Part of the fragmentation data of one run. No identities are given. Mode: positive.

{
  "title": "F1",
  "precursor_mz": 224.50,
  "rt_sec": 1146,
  "mz_array": [73.0657,79.0539,117.0696,121.0994,133.1000,149.0231,159.0679,161.0961,173.0830,175.1488,177.0569,205.1603,206.1604,207.1232,209.1278,217.1067,220.1803,222.1115],
  "intensity_array": [18,16,15,15,16,100,21,21,16,16,20,96,19,15,16,18,27,18]
}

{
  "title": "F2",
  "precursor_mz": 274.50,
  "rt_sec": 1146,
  "mz_array": [57.0697,129.0540,147.1152,149.0221,150.0253,205.0845,256.2986,267.1929,270.2733],
  "intensity_array": [5,4,5,100,17,7,11,17,5]
}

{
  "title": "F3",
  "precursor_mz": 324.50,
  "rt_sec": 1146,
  "mz_array": [91.0524,133.1009,147.0784,163.0719,240.2643,261.2154,279.2274,297.2424,301.1370,304.2949,305.2939,307.2475,317.2313,319.2209,320.2331,320.2951,321.1301,321.2368],
  "intensity_array": [48,20,59,28,57,19,100,29,24,76,27,20,19,98,19,19,19,21]
}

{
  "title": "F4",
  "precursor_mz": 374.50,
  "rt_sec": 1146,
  "mz_array": [133.0982,149.0206,161.1310,163.0743,221.1494,299.1599,305.2436,317.2461,331.2619,335.2552,347.2558,355.0767,355.2809,356.2843,363.2480,365.2627,367.2151,369.2406],
  "intensity_array": [35,80,31,81,69,37,46,35,29,53,25,26,100,32,27,32,27,25]
}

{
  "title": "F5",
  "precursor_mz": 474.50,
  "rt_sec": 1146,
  "mz_array": [227.2009,341.0186,341.3049,401.3060,419.3161,435.3235,437.3184,445.1229,445.3344,447.3456,451.3334,459.3032,461.3221,463.3396,464.3409,465.3500,466.3292,471.2932],
  "intensity_array": [33,29,29,31,32,31,29,33,42,42,35,40,47,100,37,50,30,41]
}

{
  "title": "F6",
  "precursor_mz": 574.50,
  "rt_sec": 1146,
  "mz_array": [162.9540,503.2501,504.2539,505.2530,554.3409,555.3398,556.3719,557.3562,559.3757,561.3121,562.3223,563.3268,564.3231,565.3402,569.3147,570.3310,571.3240,572.3328],
  "intensity_array": [6,29,8,5,4,6,4,7,6,11,100,39,17,13,8,5,17,6]
}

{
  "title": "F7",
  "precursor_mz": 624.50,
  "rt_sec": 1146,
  "mz_array": [341.3003,355.0660,562.3210,603.3160,603.4073,605.3620,607.3437,609.3633,610.1801,611.1841,611.2871,612.1795,613.1859,616.1682,617.1761,617.3773,619.3911,620.3980],
  "intensity_array": [36,66,48,30,28,48,65,42,100,80,33,45,34,78,52,44,51,52]
}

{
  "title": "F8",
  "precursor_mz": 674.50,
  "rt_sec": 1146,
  "mz_array": [165.0914,184.0729,425.3409,443.3521,444.3555,461.3630,462.3660,483.3491,616.1841,654.4214,655.3132,655.4216,659.3719,660.3888,661.3990,663.4315,664.4578,665.4277],
  "intensity_array": [79,22,29,84,27,100,40,14,15,96,15,37,38,16,23,13,28,22]
}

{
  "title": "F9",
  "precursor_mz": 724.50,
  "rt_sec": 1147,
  "mz_array": [184.0743,227.1991,562.3364,701.5690,702.4090,702.4910,703.5109,703.5828,704.5735,705.4792,709.4355,713.3080,713.5190,714.3342,717.3810,717.5577,718.5428,722.4390],
  "intensity_array": [100,17,23,19,30,33,18,33,28,35,23,73,17,26,18,32,23,16]
}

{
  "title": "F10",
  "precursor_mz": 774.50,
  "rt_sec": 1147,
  "mz_array": [184.0724,562.3262,751.4448,752.5046,753.5132,754.5344,755.4783,756.5518,757.5535,758.2147,758.5492,759.2091,759.5489,760.2219,760.5799,761.2759,767.4846,769.5317],
  "intensity_array": [100,17,12,19,20,14,12,42,33,19,28,22,22,19,16,12,12,18]
}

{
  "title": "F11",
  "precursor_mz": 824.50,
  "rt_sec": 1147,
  "mz_array": [184.0709,546.3414,562.3225,761.4493,803.4214,804.5529,805.5283,806.5628,807.5651,808.5763,811.4990,813.4131,815.5372,817.4675,820.5193,821.5162,822.5247,824.5107],
  "intensity_array": [34,9,18,9,10,22,18,100,52,19,11,9,9,10,61,40,19,17]
}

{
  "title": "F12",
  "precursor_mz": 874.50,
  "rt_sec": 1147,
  "mz_array": [546.3474,562.3226,563.3444,577.5112,600.4715,850.5676,852.5880,852.7753,854.5807,855.5224,856.3116,859.5082,862.4507,865.3853,870.5105,870.5580,871.5538,872.5542],
  "intensity_array": [56,92,31,50,43,36,32,38,100,46,36,32,37,30,38,86,66,37]
}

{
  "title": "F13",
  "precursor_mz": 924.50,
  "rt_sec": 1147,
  "mz_array": [546.3602,547.3602,562.3216,563.3289,564.3281,692.3699,900.5912,906.5698,907.2773,907.4963,909.4833,911.5596,918.5811,919.4869,919.5399,920.2045,920.9801,922.5645],
  "intensity_array": [38,21,100,27,17,17,18,32,23,21,18,18,22,25,20,23,23,21]
}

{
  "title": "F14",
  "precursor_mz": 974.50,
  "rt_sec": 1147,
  "mz_array": [503.2591,546.3449,547.3354,562.3248,563.2216,563.3297,820.4964,950.5603,951.4819,951.5984,957.4326,959.5897,962.5691,963.4968,964.5511,965.6171,972.0959,972.5767],
  "intensity_array": [12,29,15,100,14,23,12,18,19,16,18,17,23,21,15,11,13,28]
}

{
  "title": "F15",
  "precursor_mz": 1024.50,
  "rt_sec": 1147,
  "mz_array": [546.3512,547.3427,562.3264,563.3257,564.3296,1004.4330,1006.4727,1006.6228,1007.5670,1008.6008,1009.5732,1010.6414,1012.0818,1013.5007,1015.6824,1016.7023,1020.6508,1022.6140],
  "intensity_array": [39,16,100,21,11,13,15,11,16,34,21,14,12,14,10,10,14,19]
}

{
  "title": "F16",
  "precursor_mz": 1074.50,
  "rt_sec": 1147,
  "mz_array": [546.3508,547.3531,562.3255,563.3231,564.3235,1051.5729,1052.5913,1052.6765,1053.5718,1055.6538,1056.5035,1056.6951,1059.7190,1064.4691,1064.6283,1065.9343,1069.1013,1071.6348],
  "intensity_array": [24,20,100,38,20,53,24,27,18,26,36,22,21,20,24,18,19,20]
}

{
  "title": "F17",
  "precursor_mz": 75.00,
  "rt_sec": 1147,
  "mz_array": [53.0010,53.0378,59.0478,60.0477,61.0327,69.0431,70.0650],
  "intensity_array": [12,5,100,11,15,12,7]
}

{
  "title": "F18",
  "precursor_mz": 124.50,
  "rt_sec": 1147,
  "mz_array": [57.0675,58.0657,59.0496,59.0726,65.0381,70.0664,72.0811,73.0650,77.0392,78.0413,79.0518,91.0539,100.0785,114.0935,118.0862,119.0885,121.0313,122.0969],
  "intensity_array": [8,70,44,18,22,8,26,22,7,8,9,10,9,12,100,13,15,11]
}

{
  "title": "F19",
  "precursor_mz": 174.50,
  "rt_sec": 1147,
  "mz_array": [59.0503,102.0909,105.0687,115.0565,117.0629,121.0284,123.1157,131.0835,135.0452,135.1026,149.0240,152.1429,157.0947,158.1543,159.1571,162.1151,163.1220,170.0987],
  "intensity_array": [13,13,13,18,13,15,14,15,32,25,50,14,18,100,13,24,19,15]
}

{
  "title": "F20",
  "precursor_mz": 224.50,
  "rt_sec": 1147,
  "mz_array": [55.0541,77.0381,95.0861,119.0876,131.0848,145.0996,149.0233,159.0651,177.0553,195.1224,201.1389,205.1584,207.1637,208.1279,217.1075,219.1751,220.1822,222.1109],
  "intensity_array": [23,21,21,26,19,26,91,31,19,25,18,100,24,22,21,26,22,28]
}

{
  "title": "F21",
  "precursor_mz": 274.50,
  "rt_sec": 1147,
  "mz_array": [57.0686,95.0843,149.0216,150.0243,205.0840,256.2979,267.1920],
  "intensity_array": [5,4,100,10,9,12,14]
}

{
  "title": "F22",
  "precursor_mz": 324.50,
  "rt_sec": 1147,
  "mz_array": [91.0535,112.8939,133.0995,147.0770,163.0727,240.2654,261.2167,279.2315,280.2286,297.2415,301.1382,304.2974,305.2520,305.2993,307.2330,312.3202,313.2379,319.2225],
  "intensity_array": [65,27,28,47,24,84,23,100,36,26,33,82,22,24,28,26,39,92]
}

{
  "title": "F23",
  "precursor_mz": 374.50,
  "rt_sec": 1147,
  "mz_array": [149.0235,161.1328,163.0751,221.1528,299.1645,305.2461,313.2495,329.2482,331.2684,335.2574,347.2630,349.2736,355.0692,355.2846,357.2739,361.2373,365.2834,367.2841],
  "intensity_array": [77,49,64,77,38,30,30,38,37,32,29,28,30,100,42,27,38,27]
}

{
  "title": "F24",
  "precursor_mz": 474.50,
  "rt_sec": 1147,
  "mz_array": [341.0175,341.3015,401.3134,419.3158,429.3295,435.3129,437.3241,445.1223,445.3254,447.3405,451.3102,457.2986,459.3033,461.3263,463.3379,464.3423,465.3464,471.2762],
  "intensity_array": [38,35,43,44,35,42,34,41,61,71,37,36,65,42,100,36,77,37]
}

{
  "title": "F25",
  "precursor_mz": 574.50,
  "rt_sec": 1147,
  "mz_array": [162.9549,503.2523,504.2561,517.3874,551.3693,555.3463,557.3711,559.3868,560.3556,561.3228,562.3278,563.3310,564.3317,565.3326,566.3552,569.3307,571.3285,572.3367],
  "intensity_array": [8,31,10,4,7,6,10,6,4,12,100,45,20,15,4,7,13,8]
}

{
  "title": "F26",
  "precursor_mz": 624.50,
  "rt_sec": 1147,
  "mz_array": [184.0718,341.3065,355.0708,562.3272,603.3897,605.3642,607.3607,608.3661,609.3828,610.1837,611.1838,612.1844,616.1740,617.1732,617.3845,619.3934,620.4062,621.3948],
  "intensity_array": [27,31,61,48,49,33,39,23,23,100,75,58,64,28,29,42,28,30]
}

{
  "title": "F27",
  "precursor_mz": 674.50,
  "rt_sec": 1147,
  "mz_array": [165.0922,184.0730,425.3427,443.3538,444.3551,461.3628,462.3624,483.3427,616.1804,654.4229,655.3256,655.4255,656.4208,659.3792,660.3767,661.3972,663.4167,664.4460],
  "intensity_array": [82,15,22,76,28,100,40,13,13,93,13,42,22,39,18,24,21,21]
}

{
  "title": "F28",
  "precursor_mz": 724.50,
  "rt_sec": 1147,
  "mz_array": [184.0715,562.3294,701.3734,701.5491,702.4966,703.4042,703.5576,704.5738,706.3267,708.4798,709.4673,713.3011,713.4872,714.3132,715.2957,717.5630,718.5405,720.4908],
  "intensity_array": [100,22,18,19,32,19,38,21,22,19,28,52,20,38,25,29,27,29]
}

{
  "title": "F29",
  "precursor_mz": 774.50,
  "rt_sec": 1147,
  "mz_array": [184.0726,562.3248,754.5273,755.5049,756.5507,757.5539,758.2147,758.5718,759.2211,760.1935,760.5804,762.4649,765.5389,768.4756,768.6680,769.4998,770.4981,771.5166],
  "intensity_array": [100,11,10,13,29,27,10,20,11,9,11,12,12,20,10,14,18,12]
}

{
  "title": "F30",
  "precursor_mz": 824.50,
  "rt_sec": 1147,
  "mz_array": [184.0723,562.3284,761.4636,804.5530,805.5640,806.5674,807.5614,808.5872,810.5287,811.2289,811.4993,812.5207,817.5020,817.6410,819.5109,820.5212,821.5262,822.5288],
  "intensity_array": [26,15,9,17,14,100,42,24,9,10,14,8,9,9,11,69,30,16]
}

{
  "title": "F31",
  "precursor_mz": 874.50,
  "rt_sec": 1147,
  "mz_array": [546.3557,562.3234,563.3340,850.6213,851.4772,852.4460,853.4081,854.5918,855.5573,856.5327,856.6318,858.4853,861.4730,864.6080,865.5202,869.4804,870.5494,871.5128],
  "intensity_array": [66,100,44,30,29,30,30,59,38,37,33,31,51,28,30,30,63,37]
}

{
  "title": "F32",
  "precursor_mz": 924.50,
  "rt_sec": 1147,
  "mz_array": [546.3525,547.3542,562.3248,563.3284,564.3324,886.2426,902.9421,903.4229,903.5751,904.3998,905.5188,906.5082,907.4383,911.5106,912.5354,915.6874,917.4111,920.6158],
  "intensity_array": [30,22,100,36,16,17,16,24,27,23,33,21,17,23,22,27,20,20]
}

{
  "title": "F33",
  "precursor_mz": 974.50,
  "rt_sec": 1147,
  "mz_array": [546.3638,561.3324,562.3206,563.3265,678.3764,708.3654,951.6143,962.5054,962.6004,963.4915,963.5453,964.5596,964.8652,965.5784,968.5916,969.5588,970.6107,971.5983],
  "intensity_array": [32,22,100,22,18,22,20,29,21,21,41,18,32,27,35,18,33,27]
}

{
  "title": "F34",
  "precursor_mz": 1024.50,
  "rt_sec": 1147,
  "mz_array": [546.3509,547.3652,548.3494,562.3286,563.3280,564.3243,1002.4771,1005.5909,1006.4930,1008.6115,1009.5921,1010.5720,1012.5936,1013.5706,1013.6824,1016.7037,1018.6745,1021.6591],
  "intensity_array": [50,17,13,100,34,24,18,15,14,14,16,19,16,21,19,14,20,19]
}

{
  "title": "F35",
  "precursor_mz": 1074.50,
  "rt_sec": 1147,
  "mz_array": [546.3475,562.3219,563.3317,1049.6305,1050.5923,1051.6056,1052.5925,1054.5887,1055.5153,1056.5552,1059.5594,1060.5940,1064.2621,1064.5837,1068.6379,1069.5278,1070.6577,1071.5238],
  "intensity_array": [19,100,32,13,18,16,34,15,17,14,16,13,23,14,13,13,14,14]
}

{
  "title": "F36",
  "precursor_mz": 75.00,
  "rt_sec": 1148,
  "mz_array": [51.0219,53.0004,53.0376,58.0612,59.0487,60.0480,60.0799,61.0331,69.0417,72.0802],
  "intensity_array": [5,9,8,5,100,8,8,11,12,5]
}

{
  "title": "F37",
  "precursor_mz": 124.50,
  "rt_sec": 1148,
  "mz_array": [58.0651,59.0489,59.0723,65.0388,72.0805,73.0649,77.0392,79.0538,83.0497,91.0544,100.0765,108.0792,114.0908,118.0863,119.0907,121.0280,121.0871,122.0951],
  "intensity_array": [79,58,31,41,20,17,24,11,10,14,11,20,15,100,12,24,11,18]
}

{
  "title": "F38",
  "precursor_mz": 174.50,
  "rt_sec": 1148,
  "mz_array": [73.0652,77.0377,91.0526,105.0681,107.0463,117.0591,120.0792,133.0662,135.0441,135.1006,149.0213,149.1135,152.1429,158.0976,158.1550,161.0975,162.1108,163.0374],
  "intensity_array": [14,16,16,16,18,20,17,15,35,25,52,16,20,36,100,19,32,21]
}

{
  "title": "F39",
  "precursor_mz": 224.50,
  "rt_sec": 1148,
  "mz_array": [55.0544,69.0690,77.0376,93.0695,105.0675,129.0690,140.9995,149.0226,155.0778,158.0257,159.0667,205.1587,206.1631,214.0896,214.2465,217.1094,220.1821,222.1104],
  "intensity_array": [21,20,21,21,21,27,19,100,19,21,34,81,26,22,18,25,36,22]
}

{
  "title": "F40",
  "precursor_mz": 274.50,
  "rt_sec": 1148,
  "mz_array": [121.0275,149.0228,150.0261,205.0882,256.3020,267.1959],
  "intensity_array": [4,100,13,7,8,10]
}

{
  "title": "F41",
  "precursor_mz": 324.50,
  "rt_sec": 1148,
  "mz_array": [91.0548,95.0861,112.8963,147.0793,240.2702,279.2303,295.2268,297.2367,301.1489,303.2306,304.2964,307.2412,308.2298,313.2285,313.2703,317.1123,319.2248,320.2260],
  "intensity_array": [46,19,25,53,67,96,19,31,25,40,84,36,17,31,19,39,100,20]
}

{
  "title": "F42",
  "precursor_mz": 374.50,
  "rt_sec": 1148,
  "mz_array": [149.0245,161.1315,163.0749,221.1540,299.1641,305.2498,317.2503,331.2660,335.2658,341.2455,349.2750,351.2833,355.2860,357.2715,358.2468,359.2650,365.1494,371.3213],
  "intensity_array": [75,44,66,100,31,30,41,44,31,25,24,23,87,24,27,27,29,23]
}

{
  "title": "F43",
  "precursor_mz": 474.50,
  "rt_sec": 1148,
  "mz_array": [341.0162,401.3028,417.2953,419.3184,427.3192,429.3310,437.3257,443.3135,445.1152,445.3304,447.3433,451.3382,459.3054,461.3231,463.3371,464.3422,465.3452,471.2795],
  "intensity_array": [34,37,36,32,37,37,30,26,29,56,48,27,51,52,100,30,51,36]
}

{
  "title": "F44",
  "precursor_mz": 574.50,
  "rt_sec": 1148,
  "mz_array": [162.9552,503.2549,504.2550,553.3511,555.3555,556.3573,557.3832,559.3770,560.3100,561.3192,562.3291,563.3340,564.3323,565.3381,567.3391,569.3216,571.3328,572.3428],
  "intensity_array": [8,26,7,5,7,6,5,7,5,14,100,46,20,14,5,6,16,6]
}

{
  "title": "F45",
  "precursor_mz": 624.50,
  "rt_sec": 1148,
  "mz_array": [341.3060,355.0702,356.0764,562.3271,605.3561,606.3487,607.3631,609.3799,610.1856,610.3924,611.1867,612.1854,613.1924,615.3885,616.1802,617.1795,618.4022,619.3749],
  "intensity_array": [32,76,28,45,31,27,45,38,100,32,70,44,28,30,68,29,28,39]
}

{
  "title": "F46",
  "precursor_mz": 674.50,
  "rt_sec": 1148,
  "mz_array": [165.0913,184.0734,425.3380,443.3498,444.3535,461.3626,462.3654,483.3394,654.4224,655.3163,655.4164,656.4291,658.4630,659.3738,661.4064,663.4204,664.4424,665.4534],
  "intensity_array": [81,20,20,85,27,100,37,12,88,13,36,12,14,43,16,20,19,12]
}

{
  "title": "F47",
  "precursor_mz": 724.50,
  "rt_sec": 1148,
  "mz_array": [184.0715,546.3339,702.3881,702.5027,703.5637,704.5599,707.4092,707.5432,708.4987,709.4246,711.3875,711.5249,713.3007,713.4965,714.3049,715.3063,717.5607,718.5467],
  "intensity_array": [100,17,19,59,35,24,18,17,27,38,17,27,88,16,29,21,21,26]
}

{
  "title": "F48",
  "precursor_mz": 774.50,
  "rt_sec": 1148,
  "mz_array": [184.0727,562.3204,751.2636,752.2774,754.5152,755.5122,756.5488,757.5634,758.2189,758.5707,759.2212,760.5853,763.5385,767.4540,768.5130,770.4911,771.5350,772.5076],
  "intensity_array": [100,21,14,11,15,14,48,14,19,28,12,13,11,14,22,11,17,10]
}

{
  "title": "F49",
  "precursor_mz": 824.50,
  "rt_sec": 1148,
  "mz_array": [184.0723,562.3359,761.4478,802.4940,804.5616,805.5483,806.5666,807.5772,808.5920,809.5751,813.5450,815.5177,816.6045,817.4507,818.5185,820.5283,821.5319,822.5370],
  "intensity_array": [33,13,10,9,24,15,100,62,20,10,9,10,14,9,11,65,42,17]
}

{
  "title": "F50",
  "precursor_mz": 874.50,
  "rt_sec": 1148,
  "mz_array": [562.3376,851.4722,852.4816,854.5651,855.5786,856.5530,857.4415,858.5726,859.5046,863.5074,864.5763,866.3153,866.5460,868.5485,869.5677,870.5395,870.5806,872.5387],
  "intensity_array": [100,69,65,69,59,79,63,68,71,75,71,56,72,68,60,58,60,86]
}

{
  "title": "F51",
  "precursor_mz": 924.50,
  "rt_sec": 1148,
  "mz_array": [546.3552,562.3299,563.3309,901.5517,903.4786,904.5177,905.4712,906.2723,906.5220,907.5055,911.5796,912.8436,914.3717,914.5996,919.5099,922.0080,922.5460,922.9310],
  "intensity_array": [53,100,45,24,23,30,36,20,53,28,21,26,28,37,42,21,55,23]
}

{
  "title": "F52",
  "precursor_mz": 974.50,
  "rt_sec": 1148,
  "mz_array": [503.2478,546.3517,562.3162,563.3194,564.3249,820.5056,952.5665,957.3826,958.4453,959.4100,961.4714,963.5267,964.6312,967.5886,969.5346,970.5118,971.5792,972.5090],
  "intensity_array": [22,32,100,26,18,15,20,18,27,17,16,19,15,19,22,37,24,15]
}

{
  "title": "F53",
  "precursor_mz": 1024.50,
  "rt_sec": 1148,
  "mz_array": [546.3528,547.3636,562.3250,563.3314,1002.6405,1003.5527,1004.6907,1005.6431,1007.3141,1007.6145,1008.5947,1009.5790,1011.7375,1011.9855,1018.9293,1019.6087,1019.7060,1021.6066],
  "intensity_array": [45,19,100,21,21,14,15,17,21,32,22,17,16,15,14,15,20,21]
}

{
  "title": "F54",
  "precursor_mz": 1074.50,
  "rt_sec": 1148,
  "mz_array": [546.3600,562.3297,563.3320,1050.6328,1051.4980,1051.6604,1052.6079,1055.5374,1055.8146,1059.6008,1067.6354,1068.6071,1069.5986,1070.5481,1070.6593,1070.7362,1071.5343,1072.5155],
  "intensity_array": [30,100,51,24,24,29,33,20,27,22,27,41,20,42,21,20,24,22]
}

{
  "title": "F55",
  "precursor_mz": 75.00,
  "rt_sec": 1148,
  "mz_array": [53.0034,55.0534,59.0495,60.0807,61.0278,69.0454,72.0822],
  "intensity_array": [11,6,100,5,12,21,7]
}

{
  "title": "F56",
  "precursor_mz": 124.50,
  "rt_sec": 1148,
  "mz_array": [58.0657,59.0499,59.0730,61.0286,65.0380,67.0494,72.0820,73.0650,83.0883,86.0633,106.0620,114.0900,115.0516,118.0865,119.0863,120.0864,121.0264,122.0962],
  "intensity_array": [45,33,15,6,12,7,13,22,6,10,8,11,9,100,9,6,10,10]
}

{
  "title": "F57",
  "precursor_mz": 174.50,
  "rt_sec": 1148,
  "mz_array": [73.0634,77.0407,91.0521,102.0904,105.0675,107.0817,133.0930,135.0428,141.0651,149.0212,157.0827,158.0936,158.1522,159.0795,159.1559,162.1125,163.0420,170.0892],
  "intensity_array": [12,12,13,16,17,12,11,30,15,46,14,20,100,11,12,17,12,18]
}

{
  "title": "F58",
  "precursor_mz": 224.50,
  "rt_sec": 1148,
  "mz_array": [73.0656,91.0532,119.0866,129.0675,133.1004,145.1009,149.0220,159.0657,163.0729,165.0571,177.0556,189.0538,203.1373,205.1566,207.1613,217.1132,219.1721,220.1824],
  "intensity_array": [18,26,16,24,21,15,98,30,16,19,22,18,22,100,23,17,21,36]
}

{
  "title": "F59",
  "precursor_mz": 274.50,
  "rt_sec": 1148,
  "mz_array": [57.0709,149.0228,150.0255,205.0836,256.2968,267.1955,270.2743],
  "intensity_array": [4,100,13,9,12,11,5]
}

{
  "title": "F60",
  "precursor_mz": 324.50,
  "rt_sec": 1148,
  "mz_array": [91.0542,112.8954,133.0999,147.0798,240.2678,279.2316,293.2418,297.2388,301.1456,304.2975,305.2478,307.2396,309.1979,312.3262,313.2388,314.2515,317.1178,319.2253],
  "intensity_array": [33,22,18,52,34,100,19,25,17,48,23,19,19,17,16,18,31,72]
}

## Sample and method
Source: Homo sapiens
Instrument: TripleTOF 5600+
Study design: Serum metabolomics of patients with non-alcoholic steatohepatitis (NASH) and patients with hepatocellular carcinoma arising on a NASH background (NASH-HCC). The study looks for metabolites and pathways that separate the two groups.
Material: serum
Clinical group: NASH with hepatocellular carcinoma
Method: SWATH positive mode
Dataset: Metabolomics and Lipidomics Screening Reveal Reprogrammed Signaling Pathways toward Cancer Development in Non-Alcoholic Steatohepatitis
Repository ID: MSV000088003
